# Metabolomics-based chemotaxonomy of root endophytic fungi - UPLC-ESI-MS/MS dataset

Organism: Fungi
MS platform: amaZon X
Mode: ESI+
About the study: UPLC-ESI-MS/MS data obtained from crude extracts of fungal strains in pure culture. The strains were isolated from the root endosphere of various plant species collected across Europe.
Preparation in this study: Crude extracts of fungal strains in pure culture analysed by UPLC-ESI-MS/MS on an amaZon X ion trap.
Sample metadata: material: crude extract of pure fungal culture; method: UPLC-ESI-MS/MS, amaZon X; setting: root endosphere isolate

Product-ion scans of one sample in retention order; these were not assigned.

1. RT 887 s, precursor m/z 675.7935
strong (>30%): 212.959 336.048 339.027 349.943 376.085 388.979 391.057 395.047 418.927 459.152 489.241 535.209 541.226 543.252 545.326 555.339 574.365 614.490 655.178 657.263 661.710 673.494

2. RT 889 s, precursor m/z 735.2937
strong (>30%): 435.092 501.221 502.134 654.435
medium (5-30%): 297.159 348.116 516.053 519.213 520.195 545.147 573.366 617.522 621.397 631.303 653.263 655.024 655.261 665.487 708.522 716.403 732.593 733.575

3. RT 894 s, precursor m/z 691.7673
strong (>30%): 283.093 284.241 297.961 311.084 347.209 350.052 355.116 391.991 463.149 476.929 503.050 515.147 551.278 553.710 572.240 606.209 617.460 655.303 685.501 686.254 688.577 689.514

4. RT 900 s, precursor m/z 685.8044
strong (>30%): 449.156 487.147 513.334 575.465 599.397 629.167 640.276 653.397 665.284 666.497 667.715
medium (5-30%): 233.022 271.022 299.084 356.210 497.115 515.303 630.365 651.493 666.679 681.584 683.334

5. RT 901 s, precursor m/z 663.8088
strong (>30%): 495.194 551.269 552.201 607.326
medium (5-30%): 496.216 608.276

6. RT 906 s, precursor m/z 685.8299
strong (>30%): 307.147 438.084 533.251 534.178 546.212 557.163 570.240 599.022 640.335 667.647 682.678 683.245
medium (5-30%): 299.146 413.958 418.122 515.458 540.832 643.428 666.744 669.551 679.459 681.438

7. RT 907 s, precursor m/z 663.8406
strong (>30%): 495.137 551.262 552.219 607.318
medium (5-30%): 496.134 608.283

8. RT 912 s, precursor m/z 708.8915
strong (>30%): 607.342 663.428 664.363
medium (5-30%): 608.332
weak (<5%): 551.256 552.209

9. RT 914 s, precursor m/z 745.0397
strong (>30%): 663.409 664.376
medium (5-30%): 607.315 665.311
weak (<5%): 608.275 665.543 675.368

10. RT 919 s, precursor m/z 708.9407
strong (>30%): 607.311 663.404 664.362
medium (5-30%): 551.302 608.306
weak (<5%): 641.447

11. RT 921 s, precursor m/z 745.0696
strong (>30%): 663.429 664.378
medium (5-30%): 607.293 664.535 665.435
weak (<5%): 454.555 543.053 607.803 608.296 655.461 707.207

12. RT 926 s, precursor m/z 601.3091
strong (>30%): 348.973 599.368
medium (5-30%): 222.022 285.303 302.022 311.084 328.084 343.132 346.241 350.024 414.999 459.146 508.180 509.241 539.209 555.022 555.461 581.431 582.266 582.459 583.053 584.298

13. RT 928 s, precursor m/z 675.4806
strong (>30%): 280.991 287.116 336.010 349.965 390.898 460.053 515.256 541.227 572.553 585.245 593.389 600.327 637.475 638.392 639.585 655.419 656.469 657.559
medium (5-30%): 253.959 282.990 419.147 601.320

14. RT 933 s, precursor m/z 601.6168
strong (>30%): 349.045
medium (5-30%): 336.991 349.999 414.991 459.196 460.209 545.303 555.202 583.241 599.245 599.470
weak (<5%): 269.116 371.240 404.928 417.084 461.147 471.060 539.678 546.337 547.229 547.434 566.525

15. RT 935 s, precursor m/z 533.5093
strong (>30%): 253.005 320.904 513.233 531.195
medium (5-30%): 210.991 245.053 268.084 274.959 277.053 330.990 349.115 369.335 376.209 405.247 431.084 434.178 468.053 471.091 514.133 515.002 515.362 516.709

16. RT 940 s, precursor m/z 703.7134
strong (>30%): 388.959 418.987 569.304 570.342 685.401
medium (5-30%): 284.949 364.023 391.022 405.116 416.084 571.380 575.319 591.335 616.305 620.313 621.459 660.233 673.397 684.137 686.517 687.556 701.577

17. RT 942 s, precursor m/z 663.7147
strong (>30%): 551.231 607.318 608.308
medium (5-30%): 267.103 336.015 368.741 378.084 432.128 448.989 468.272 489.076 495.151 495.345 496.021 502.149 543.116 549.229 552.198 640.397 661.366
weak (<5%): 406.115 633.397

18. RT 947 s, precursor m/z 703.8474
strong (>30%): 364.959 444.991 475.085 569.293 642.553 673.304 687.538 701.333
medium (5-30%): 313.022 350.022 353.084 370.991 418.959 419.928 453.117 503.085 517.299 531.365 551.275 633.370 641.446 674.303

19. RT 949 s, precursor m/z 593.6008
strong (>30%): 199.834 256.116 264.053 290.928 292.053 309.209 421.209 448.303 467.209 529.147 557.285 574.243
medium (5-30%): 198.984 214.991 395.178 462.053 469.057 477.209 490.303 494.335 507.210 528.334

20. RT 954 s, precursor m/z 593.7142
strong (>30%): 339.022 395.241 461.116 497.335 546.149 573.372 575.304
medium (5-30%): 282.991 313.081 382.115 388.272 419.459 462.134 509.241 525.122 534.056 555.335 574.209 574.639 576.712 591.524 592.084

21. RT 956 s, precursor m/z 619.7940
strong (>30%): 256.209 294.961 446.928 454.366 457.203 527.240 552.116 600.482 616.367 617.356
medium (5-30%): 228.184 255.305 266.973 283.147 337.928 367.039 390.054 434.147 460.209 469.127 490.953 559.218

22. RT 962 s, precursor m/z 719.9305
strong (>30%): 225.116 276.022 283.030 295.053 372.054 497.048 505.085 527.397 547.398 551.240 576.209 577.401 638.244 639.195 640.283 641.053 644.928 651.521 672.054 672.398 696.928 703.679

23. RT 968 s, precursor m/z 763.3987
strong (>30%): 682.359
medium (5-30%): 349.147 681.337 681.824 683.368
weak (<5%): 281.011 480.276 561.350 562.276 640.647 664.339 692.242

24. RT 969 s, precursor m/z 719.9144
strong (>30%): 280.835 303.868 364.085 405.090 434.928 477.178 541.209 545.147 553.335 559.241 571.397 577.053 638.679 662.397 693.367 700.396 701.584 713.367
medium (5-30%): 423.146 673.710 697.460 701.777

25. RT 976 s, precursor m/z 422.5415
strong (>30%): 336.120 337.139
medium (5-30%): 134.025 148.067 296.085 322.074 350.059 351.131
weak (<5%): 120.052 323.148 338.197

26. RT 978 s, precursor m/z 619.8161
strong (>30%): 240.928 283.241 293.179 319.017 321.088 331.178 337.305 363.042 409.053 457.146 458.142 583.459 599.304 599.674 601.322 601.566 603.315 617.353
medium (5-30%): 415.084 484.992 557.178 604.273

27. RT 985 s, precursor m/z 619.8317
strong (>30%): 195.115 216.959 227.241 239.960 269.147 279.741 284.123 292.084 320.084 321.116 339.084 392.992 404.959 409.030 436.931 446.084 458.173 536.366 588.365 600.642 601.454 617.656

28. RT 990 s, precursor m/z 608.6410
strong (>30%): 188.933 255.174 262.897 268.834 326.982 395.147 449.866 588.679 590.397 591.221 606.374
medium (5-30%): 227.024 228.022 283.085 382.147 434.209 490.397 495.022 505.459 553.429 565.522 567.462

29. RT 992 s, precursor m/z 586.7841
strong (>30%): 474.164 475.159 530.244
medium (5-30%): 335.024 531.240

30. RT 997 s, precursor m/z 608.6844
strong (>30%): 226.821 227.208 254.178 268.709 304.178 337.062 432.116 459.272 469.209 503.147 517.244 542.653 571.241 591.304 606.366
medium (5-30%): 199.021 256.053 366.996 495.053 563.209 580.365 606.692

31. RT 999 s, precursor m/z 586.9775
strong (>30%): 474.171 530.227
medium (5-30%): 281.119 334.966 335.143 475.178 476.230 531.247
weak (<5%): 346.147 361.168 387.209 528.240 541.709 570.417 584.412

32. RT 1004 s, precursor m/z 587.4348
strong (>30%): 530.233 530.443 531.222
medium (5-30%): 255.053 275.803 281.140 291.084 320.897 327.116 362.160 382.147 389.117 392.902 396.461 415.147 420.240 474.086 474.267 489.274 504.116 526.334 559.241

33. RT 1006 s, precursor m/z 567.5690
strong (>30%): 224.803 283.928 284.216 300.866 310.366 319.241 326.897 368.128 395.053 396.115 416.209 434.147 442.053 449.022 465.490 520.427 529.307 547.665 548.428 551.367 560.606 565.425

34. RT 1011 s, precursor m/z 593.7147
strong (>30%): 283.238 335.022 337.024 339.003 340.148 411.928 422.210 437.116 489.084 490.147 566.209 574.315 591.383
medium (5-30%): 286.991 401.959 402.959 424.998 454.179 516.366 529.126 561.334 574.053

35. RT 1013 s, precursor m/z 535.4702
strong (>30%): 298.142 351.959 424.929 446.459 448.334 451.178 452.241 491.397 517.234
medium (5-30%): 178.990 199.018 213.960 254.020 280.146 282.896 291.987 342.205 363.054 367.020 368.053 391.120 488.272

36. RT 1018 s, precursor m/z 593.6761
strong (>30%): 241.022 387.023 420.959 494.272 509.092 574.294 591.241
medium (5-30%): 256.208 256.709 310.991 327.020 339.161 389.084 429.114 461.116 464.115 467.148 530.022 533.273 536.554 573.427 575.428

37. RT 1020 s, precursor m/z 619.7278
strong (>30%): 269.171 599.241 600.573 603.025
medium (5-30%): 239.053 240.834 298.147 307.084 360.932 401.057 404.991 419.156 445.178 447.120 462.990 487.272 489.302 534.553 535.365 553.553 572.928 602.103

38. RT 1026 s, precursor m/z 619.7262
strong (>30%): 227.020 233.053 240.928 242.741 291.053 314.866 316.085 341.147 382.087 433.178 451.053 453.370 453.960 454.897 460.000 534.991 537.124 576.023 583.428 599.701 600.399 601.147

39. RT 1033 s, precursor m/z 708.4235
strong (>30%): 607.263 663.431
medium (5-30%): 260.950 294.116 356.118 375.032 377.127 378.053 392.149 519.397 551.214 608.288 662.118 664.380 664.740 672.198 678.241 706.367
weak (<5%): 391.211 499.459 568.366 623.928

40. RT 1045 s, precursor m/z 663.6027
strong (>30%): 551.243 552.218 607.202 607.470 608.226
medium (5-30%): 336.098 398.870 481.068 482.012 494.837 495.109 549.157 550.284 552.341 578.555 607.815 617.274 619.354 642.959 643.654 648.585 651.371

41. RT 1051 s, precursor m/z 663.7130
strong (>30%): 495.109 551.194 607.263 608.324
medium (5-30%): 335.867 373.740 380.178 407.303 496.243 549.178 551.442 551.872 552.159 552.446 608.838 624.647 643.647 644.430 648.418
weak (<5%): 341.272 448.959 657.726

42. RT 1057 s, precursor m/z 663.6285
strong (>30%): 496.135 551.189 607.310
medium (5-30%): 259.084 335.936 336.152 338.147 380.929 384.116 494.996 495.241 548.303 549.120 552.167 552.320 553.093 574.241 608.120 608.359 643.729 644.027
weak (<5%): 353.928

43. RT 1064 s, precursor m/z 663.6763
strong (>30%): 495.073 496.123 551.180 552.214 607.310 608.500
medium (5-30%): 321.084 496.261 523.461 543.209 549.123 551.603 552.631 589.211 608.125 635.209 645.085 646.442 647.461
weak (<5%): 336.053 336.258 574.553

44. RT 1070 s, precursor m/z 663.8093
strong (>30%): 495.053 551.165 607.242 608.340
medium (5-30%): 187.865 334.897 496.087 523.491 550.639 552.178 607.372 615.878 620.804 644.741 654.397
weak (<5%): 431.834 505.053 603.742 648.459
